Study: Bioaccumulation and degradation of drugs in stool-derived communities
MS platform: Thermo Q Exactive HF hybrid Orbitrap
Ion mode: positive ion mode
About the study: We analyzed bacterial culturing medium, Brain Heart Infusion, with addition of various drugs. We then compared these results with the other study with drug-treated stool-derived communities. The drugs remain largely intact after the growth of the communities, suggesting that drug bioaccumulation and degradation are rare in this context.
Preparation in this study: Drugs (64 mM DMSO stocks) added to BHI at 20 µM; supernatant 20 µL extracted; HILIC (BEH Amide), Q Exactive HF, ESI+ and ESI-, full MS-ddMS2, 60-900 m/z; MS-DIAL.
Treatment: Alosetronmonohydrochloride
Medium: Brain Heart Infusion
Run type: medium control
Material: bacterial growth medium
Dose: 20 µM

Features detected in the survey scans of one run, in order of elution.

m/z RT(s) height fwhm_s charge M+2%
295.1288 155 2.8e6 2 - -
329.1817 155 2.6e6 4 - -
281.0742 155 2.6e6 1 - -
148.0968 155 2.1e6 4 - -
354.1644 155 1.6e6 2 - -
607.3063 155 1.6e6 2 - -
276.1441 155 1.6e6 3 - -
330.1296 155 1.4e6 2 - -
359.2289 155 1.4e6 3 - -
557.8185 155 1.3e6 2 2 -
378.1270 155 1.3e6 2 - -
218.1136 155 1.2e6 1 - -
342.1638 155 1.1e6 2 - -
472.2042 155 1.1e6 2 - -
132.0768 155 8.7e5 2 - -
198.0972 155 8.4e5 3 - -
281.1131 155 8.4e5 2 - -
174.0873 155 8.3e5 3 - -
368.1797 155 8.2e5 3 - -
510.2326 155 6.8e5 2 - -
647.3879 155 6.4e5 2 - -
421.2558 155 5.7e5 2 - -
377.1919 155 5.5e5 4 - -
329.2181 155 5.3e5 2 - -
244.0925 155 5.2e5 3 - -
305.1344 155 4.9e5 2 - -
255.1085 155 4.3e5 2 - -
224.0916 155 4.2e5 2 - -
270.1448 155 4.1e5 2 - -
451.2166 155 3.9e5 3 - -
208.1808 155 3.9e5 2 - -
380.1809 155 3.6e5 3 - -
144.1019 156 4.7e6 2 - -
488.2507 156 4.6e6 2 1 -
303.1661 156 3.8e6 2 - -
346.1974 156 3.7e6 2 - -
207.0798 156 3.5e6 2 - -
251.1060 156 3.0e6 2 - -
690.3434 156 2.5e6 2 1 -
310.1759 156 1.9e6 2 - -
728.3050 156 1.8e6 3 1 -
330.1659 156 1.8e6 2 - -
430.2661 156 1.4e6 2 - -
479.2973 156 1.2e6 2 - -
395.2028 156 1.1e6 2 - -
201.1233 156 9.0e5 8 - -
334.1972 156 8.8e5 5 - -
470.3336 156 7.8e5 2 - -
447.2595 156 7.3e5 2 - -
401.2389 156 7.2e5 2 - -
429.2340 156 7.1e5 3 - -
739.4341 156 6.7e5 2 - -
215.0162 156 6.6e5 2 - -
111.5894 156 6.3e5 3 - -
375.2237 156 5.8e5 4 - -
422.2137 156 5.7e5 2 - -
160.0967 156 5.7e5 2 - -
557.3292 156 5.1e5 3 - -
333.1557 156 5.0e5 2 - -
677.3979 156 4.6e5 2 - -
202.1226 156 4.2e5 15 - -
173.1285 156 3.9e5 4 - -
532.2425 156 3.6e5 2 - -
134.0812 156 4.1e6 2 - -
603.3134 156 2.6e6 4 1 -
345.2131 156 2.2e6 2 - -
190.1073 156 2.2e6 3 - -
664.3274 156 1.4e6 2 - -
213.1233 156 1.4e6 5 - -
102.0552 156 1.4e6 2 - -
776.3456 156 1.3e6 2 1 -
337.1606 156 1.2e6 2 - -
291.1549 156 1.1e6 4 - -
365.1922 156 7.0e5 4 - -
542.2457 156 6.5e5 2 - -
403.2185 156 6.2e5 10 - -
459.2447 156 5.7e5 3 - -
227.1390 156 5.2e5 2 - -
180.0866 156 5.0e5 3 - -
88.0760 156 4.7e5 3 - -
422.2003 156 4.0e5 5 - -
129.1023 156 4.0e6 2 - -
454.2659 156 2.9e6 2 1 -
351.1761 156 2.6e6 4 1 -
391.1973 156 1.7e6 2 - -
197.0894 156 1.6e6 2 - -
148.0426 156 1.2e6 2 - -
471.1883 156 9.6e5 3 - -
157.0971 156 8.5e5 2 - -
405.1798 156 6.5e5 2 - -
288.1188 156 5.9e5 3 - -
184.0716 156 5.8e5 2 - -
240.1341 156 5.7e5 2 - -
527.3188 156 5.2e5 3 - -
470.2611 156 4.8e5 2 - -
417.1918 156 4.3e5 2 - -
127.0503 157 3.1e6 2 - -
304.1865 157 2.5e6 2 1 -
387.2712 157 2.3e6 2 - -
401.2870 157 2.3e6 5 1 -
578.2487 157 2.1e6 2 1 -
302.1709 157 1.8e6 3 - -
400.2188 157 1.1e6 6 - -
447.2442 157 9.3e5 3 - -
632.3223 157 9.1e5 2 - -
594.3245 157 9.0e5 2 - -
349.2082 157 8.7e5 2 - -
435.2449 157 6.3e5 2 - -
176.1047 157 6.0e5 2 - -
310.1396 157 5.3e5 5 - -
188.1047 157 5.2e5 3 - -
298.1376 157 4.5e5 4 - -
284.1604 157 4.5e5 3 - -
217.0819 157 4.0e6 2 - -
283.1270 157 3.6e6 4 1 -
312.1110 157 2.8e6 4 1 -
258.1447 157 2.4e6 2 - -
385.2193 157 2.2e6 2 - -
407.2287 157 2.0e6 3 1 -
336.1586 157 1.6e6 2 - -
506.2980 157 1.4e6 4 1 -
373.2080 157 1.3e6 5 - -
285.1445 157 1.1e6 3 - -
521.2816 157 1.1e6 2 - -
477.2191 157 1.1e6 2 - -
355.1974 157 1.0e6 2 - -
152.0706 157 1.0e6 2 - -
112.0997 157 9.4e5 2 - -
65.2854 157 8.8e5 3 - -
366.1773 157 8.1e5 2 - -
409.1819 157 7.6e5 2 - -
776.4251 157 7.2e5 2 2 -
568.2721 157 7.0e5 2 - -
513.3030 157 7.0e5 2 - -
65.2865 157 6.6e5 3 - -
314.1346 157 6.2e5 2 - -
435.2710 157 5.6e5 3 - -
122.0812 157 5.6e5 2 - -
785.4393 157 4.7e5 2 - -
446.2610 157 4.7e5 3 - -
273.1446 157 4.5e5 11 - -
148.0605 157 4.3e5 4 - -
262.1413 157 4.1e5 2 - -
272.1242 157 3.8e5 4 - -
576.2685 157 3.6e5 2 - -
856.4412 158 4.0e6 2 1 15
303.1451 158 4.0e6 2 - -
247.1401 158 2.2e6 2 - -
763.9131 158 1.4e6 3 2 -
761.4361 158 1.2e6 2 2 -
408.1977 158 9.5e5 3 - -
413.2392 158 8.8e5 4 - -
878.4228 158 7.6e5 2 - -
256.1293 158 7.1e5 2 - -
520.2974 158 6.7e5 2 - -
376.1538 158 5.2e5 2 - -
821.3857 158 4.7e5 2 - -
356.1928 158 3.8e5 3 - -
498.2922 158 3.8e5 2 - -
290.1710 158 4.3e6 6 1 -
279.1373 158 4.2e6 4 - -
277.0852 158 3.5e6 2 1 -
578.2851 158 2.6e6 2 1 -
280.0904 158 1.5e6 2 - -
239.1501 158 1.1e6 3 - -
518.2458 158 8.6e5 2 - -
265.1217 158 7.7e5 2 - -
535.2510 158 7.4e5 2 - -
476.2353 158 7.0e5 2 - -
393.2496 158 6.7e5 2 - -
484.3246 158 6.3e5 3 - -
600.2667 158 5.8e5 2 - -
329.1453 158 5.7e5 7 - -
331.1613 158 5.0e5 2 - -
145.0971 158 4.9e5 2 - -
626.8684 158 4.7e5 2 2 -
444.2090 158 4.4e5 4 - -
289.1871 158 3.9e5 2 - -
253.1120 158 3.8e5 4 - -
504.2461 159 1.7e6 3 1 -
171.0764 159 9.1e5 3 - -
368.2294 159 7.6e5 4 - -
342.1551 159 6.3e5 2 - -
517.2613 159 6.1e5 2 - -
280.1295 159 5.8e5 4 - -
241.0818 159 5.8e5 4 - -
228.0977 159 4.3e5 3 - -
507.2119 159 4.3e5 2 - -
320.1240 159 3.9e5 2 - -
74.9281 159 3.8e5 2 - -
848.9288 159 3.8e5 3 - -
525.3033 159 3.6e5 2 - -
204.0867 159 3.5e5 2 - -
237.0903 159 3.3e6 2 - -
282.1424 159 2.0e6 4 - -
337.6790 159 2.0e6 2 2 -
310.1672 159 1.2e6 5 - -
198.0736 159 1.1e6 2 - -
433.1932 159 1.0e6 3 - -
447.2273 159 9.0e5 3 - -
341.1819 159 8.4e5 3 - -
216.0978 159 7.9e5 3 - -
74.9268 159 7.3e5 3 - -
104.5817 159 6.8e5 3 - -
340.1979 159 6.3e5 4 - -
65.0394 159 5.8e5 3 - -
400.1977 159 5.7e5 2 - -
519.3138 159 5.6e5 2 - -
147.0764 159 5.2e5 4 - -
114.1027 159 5.0e5 4 - -
171.1128 159 4.1e5 6 - -
355.1608 159 3.5e5 2 - -
440.2503 159 4.4e6 2 1 -
276.1554 159 4.1e6 5 - -
239.1025 159 3.7e6 4 1 -
112.0759 159 2.4e6 2 - -
158.0812 159 2.2e6 2 - -
130.0499 159 1.9e6 6 - -
347.1561 159 1.7e6 2 - -
528.2656 159 1.7e6 2 1 -
436.2165 159 1.5e6 6 - -
194.1651 159 1.3e6 3 - -
559.3202 159 1.2e6 2 - -
391.2302 159 1.2e6 2 - -
547.2509 159 7.2e5 2 - -
445.2291 159 7.1e5 4 - -
234.1448 159 6.4e5 2 - -
805.4204 159 6.4e5 2 - -
474.2557 159 5.7e5 10 - -
315.1552 159 5.4e5 6 - -
227.1013 159 5.4e5 3 - -
177.0885 159 4.9e5 2 - -
466.2068 159 4.5e5 3 - -
107.0609 159 4.4e5 2 - -
308.1606 159 4.4e5 2 - -
65.0404 159 4.2e5 3 - -
320.1924 159 4.1e5 2 - -
619.3273 160 2.3e6 4 1 -
264.1012 160 1.9e6 2 - -
133.0739 160 1.7e6 2 - -
350.1380 160 1.5e6 2 - -
91.0523 160 1.5e6 2 - -
458.2609 160 1.4e6 3 - -
259.1288 160 8.7e5 3 - -
254.1862 160 8.4e5 2 - -
852.4974 160 8.3e5 2 - -
164.0917 160 8.1e5 4 - -
114.0663 160 7.7e5 4 - -
342.2138 160 7.6e5 2 - -
500.2712 160 7.5e5 3 - -
265.0585 160 7.0e5 2 - -
300.1666 160 6.6e5 2 - -
350.1742 160 5.7e5 2 - -
603.3360 160 5.4e5 3 - -
182.9851 160 5.1e5 19 - -
615.3342 160 5.0e5 5 - -
773.4305 160 4.8e5 2 - -
159.1129 160 3.9e5 2 - -
110.0602 160 3.6e5 4 - -
472.2767 160 3.5e5 6 - -
198.0873 160 4.4e6 2 - -
359.2652 160 3.9e6 3 1 -
465.2819 160 1.8e6 2 1 -
401.2029 160 1.6e6 3 - -
262.1285 160 1.3e6 4 - -
128.0707 160 1.3e6 9 - -
374.1379 160 1.0e6 2 - -
531.2767 160 9.4e5 2 - -
266.1861 160 9.2e5 2 - -
340.1496 160 7.9e5 3 - -
129.0547 160 7.0e5 3 - -
254.1111 160 7.0e5 2 - -
475.2521 160 6.7e5 2 - -
590.3030 160 5.9e5 2 - -
464.2145 160 5.7e5 2 - -
131.0816 160 5.0e5 2 - -
433.2293 160 4.7e5 7 - -
485.2719 160 4.5e5 5 - -
328.1389 160 3.9e5 4 - -
556.3097 160 3.6e5 9 - -
511.2875 160 3.6e5 5 - -
543.3138 160 3.4e5 4 - -
244.1292 161 4.7e6 4 1 -
373.2808 161 3.1e6 4 1 -
281.1132 161 2.8e6 2 - -
527.2463 161 2.7e6 2 1 -
279.1009 161 2.5e6 2 - -
157.0608 161 2.2e6 2 - -
120.0656 161 2.0e6 2 - -
562.2539 161 1.6e6 2 1 -
366.1635 161 1.5e6 2 - -
195.1127 161 1.1e6 2 - -
488.2713 161 9.7e5 3 - -
314.1709 161 9.3e5 4 - -
325.1491 161 9.0e5 3 - -
275.1236 161 7.5e5 2 - -
407.2652 161 6.6e5 4 - -
412.1830 161 6.2e5 2 - -
293.1607 161 6.0e5 4 - -
388.2073 161 5.8e5 5 - -
310.6689 161 5.1e5 4 - -
86.0443 161 5.1e5 2 - -
465.2186 161 3.9e5 2 - -
306.1658 161 3.9e6 4 1 -
233.1496 161 1.3e6 3 - -
546.2764 161 1.1e6 2 - -
133.0608 161 9.3e5 3 - -
527.2817 161 9.2e5 3 - -
388.1350 161 8.5e5 2 - -
589.3184 161 7.4e5 2 - -
498.3399 161 3.7e5 4 - -
268.1268 161 1.4e6 3 - -
280.2019 161 1.4e6 3 - -
382.2449 161 7.5e5 4 - -
491.2827 161 6.8e5 3 - -
499.2875 161 4.9e5 6 - -
61.5356 161 4.7e5 3 - -
411.2239 161 3.7e5 2 - -
290.1710 162 3.6e6 2 1 -
497.2720 162 3.5e6 3 1 -
528.2301 162 2.6e6 2 1 -
423.1976 162 2.2e6 3 1 -
271.1289 162 1.7e6 2 - -
277.1394 162 1.6e6 5 - -
374.2031 162 1.6e6 2 - -
118.0613 162 1.5e6 2 - -
276.1377 162 8.9e5 2 - -
530.2949 162 8.6e5 2 - -
418.2297 162 8.2e5 4 - -
472.2397 162 8.1e5 7 - -
492.2661 162 7.7e5 3 - -
462.2562 162 6.8e5 2 - -
565.2614 162 6.1e5 2 - -
199.1077 162 6.0e5 3 - -
425.2505 162 5.8e5 3 - -
242.1135 162 5.7e5 3 - -
459.2443 162 4.6e5 2 - -
857.4239 162 4.4e5 2 - -
777.3747 162 4.3e5 2 - -
376.1911 162 3.8e5 2 - -
372.1880 162 3.6e5 4 - -
459.1855 162 3.5e5 2 - -
317.1818 162 4.7e6 6 1 -
83.0608 162 2.4e6 2 - -
635.2831 162 1.1e6 4 - -
415.2188 162 8.6e5 3 - -
67.2894 162 8.3e5 2 - -
671.3505 162 8.2e5 2 - -
360.1876 162 6.6e5 2 - -
212.1030 162 6.2e5 8 - -
251.1138 162 6.2e5 2 - -
67.2906 162 5.9e5 2 - -
344.1344 162 5.7e5 4 - -
367.1976 162 5.6e5 3 - -
215.1024 162 5.5e5 5 - -
508.2388 162 5.5e5 3 - -
148.0604 162 4.8e5 2 - -
319.1500 162 3.8e5 2 - -
338.1461 162 3.8e5 2 - -
493.2506 162 3.7e5 3 - -
586.3192 162 3.4e5 4 - -
755.3934 163 4.1e6 2 1 10
466.2272 163 3.8e6 3 1 -
348.1765 163 3.8e6 4 1 -
343.1976 163 2.5e6 12 - -
214.1185 163 2.2e6 2 - -
84.0448 163 1.9e6 2 - -
362.1920 163 1.9e6 4 - -
278.1165 163 1.8e6 2 - -
118.0653 163 1.6e6 26 - -
333.1766 163 1.5e6 6 - -
381.1870 163 1.3e6 4 - -
373.2559 163 1.2e6 2 - -
121.0626 163 1.1e6 2 - -
244.1656 163 9.7e5 2 - -
328.1979 163 9.5e5 2 - -
646.3403 163 9.5e5 2 - -
892.4452 163 9.4e5 2 2 -
419.2429 163 9.2e5 4 - -
529.2981 163 8.7e5 4 - -
419.2136 163 8.7e5 3 - -
385.2078 163 7.3e5 4 - -
430.3023 163 7.0e5 12 - -
432.2455 163 6.9e5 3 - -
377.2032 163 6.7e5 3 - -
506.2338 163 6.7e5 4 - -
404.2138 163 6.6e5 4 - -
460.2403 163 6.5e5 5 - -
391.2187 163 6.3e5 3 - -
337.1493 163 5.5e5 3 - -
259.1404 163 5.4e5 2 - -
503.2823 163 5.3e5 2 - -
206.1024 163 5.1e5 4 - -
336.1790 163 5.0e5 2 - -
381.7236 163 4.8e5 2 - -
330.1663 163 4.4e5 3 - -
563.3036 163 4.4e5 3 - -
448.2403 163 4.2e5 4 - -
61.7816 163 4.2e5 4 - -
286.1760 163 4.0e5 4 - -
